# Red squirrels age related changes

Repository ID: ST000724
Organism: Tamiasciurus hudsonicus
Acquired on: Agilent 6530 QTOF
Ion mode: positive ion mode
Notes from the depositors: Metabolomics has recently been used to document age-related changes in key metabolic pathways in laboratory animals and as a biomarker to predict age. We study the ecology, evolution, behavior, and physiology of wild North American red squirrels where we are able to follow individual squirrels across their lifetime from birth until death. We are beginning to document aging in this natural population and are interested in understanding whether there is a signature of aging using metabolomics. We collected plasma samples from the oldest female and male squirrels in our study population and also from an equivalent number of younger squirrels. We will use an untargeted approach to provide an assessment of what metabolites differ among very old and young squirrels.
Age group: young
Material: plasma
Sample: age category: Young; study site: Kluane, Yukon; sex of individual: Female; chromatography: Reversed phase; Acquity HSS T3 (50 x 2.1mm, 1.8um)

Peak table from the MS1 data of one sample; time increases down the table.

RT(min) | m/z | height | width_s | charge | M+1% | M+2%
24.06 | 337.169 | 6.2e3 | 6 | 1 | 24 | 51
24.06 | 398.756 | 6.2e3 | 4 | - | - | -
24.06 | 775.531 | 5.6e3 | 3 | 2 | 103 | -
24.06 | 406.741 | 4.5e3 | 3 | - | - | -
24.06 | 714.522 | 4.0e3 | 3 | - | - | -
24.06 | 785.016 | 3.7e3 | 3 | - | - | -
24.06 | 691.575 | 3.2e3 | 4 | 1 | 41 | -
24.06 | 847.522 | 3.0e3 | 4 | - | - | -
24.07 | 749.037 | 1.3e4 | 3 | 2 | 86 | -
24.07 | 752.043 | 7.7e3 | 3 | 2 | 98 | -
24.07 | 337.167 | 5.9e3 | 5 | 1 | 25 | 54
24.07 | 754.531 | 3.9e3 | 3 | 1 | 52 | -
24.07 | 795.514 | 2.7e3 | 5 | - | - | -
24.08 | 759.025 | 4.3e3 | 4 | - | - | -
24.08 | 741.540 | 3.2e3 | 5 | - | - | -
24.08 | 798.507 | 1.2e4 | 6 | 1 | 61 | -
24.08 | 792.550 | 6.2e3 | 7 | - | - | -
24.08 | 793.548 | 5.8e3 | 7 | - | - | -
24.08 | 399.763 | 5.7e3 | 6 | 2 | 48 | -
24.08 | 777.570 | 3.8e3 | 5 | - | - | -
24.09 | 731.535 | 1.3e4 | 4 | 2 | 78 | -
24.09 | 401.763 | 1.1e4 | 6 | 2 | 53 | -
24.09 | 381.250 | 9.9e3 | 5 | 2 | 42 | -
24.09 | 728.555 | 6.9e3 | 5 | 1 | 25 | -
24.09 | 728.029 | 4.2e3 | 5 | 1 | 49 | 56
24.09 | 397.263 | 4.0e3 | 6 | - | - | -
24.09 | 392.761 | 3.1e3 | 7 | 2 | 48 | -
24.09 | 741.532 | 2.7e3 | 5 | 1 | 75 | 50
24.10 | 379.253 | 5.4e3 | 6 | 2 | 49 | -
24.10 | 731.036 | 4.2e3 | 4 | - | - | -
24.10 | 184.073 | 3.8e3 | 5 | - | - | -
24.11 | 380.252 | 1.7e4 | 6 | 2 | 46 | -
24.12 | 761.037 | 1.2e4 | 4 | 2 | 104 | -
24.12 | 770.023 | 5.2e3 | 4 | 2 | 106 | -
24.12 | 786.043 | 2.8e3 | 3 | 2 | 118 | -
24.12 | 767.022 | 2.6e3 | 6 | 2 | 87 | -
24.13 | 783.556 | 8.4e3 | 4 | - | - | -
24.13 | 788.528 | 7.8e3 | 7 | - | - | -
24.13 | 787.528 | 7.3e3 | 9 | - | - | -
24.13 | 764.042 | 5.6e3 | 3 | 2 | 109 | -
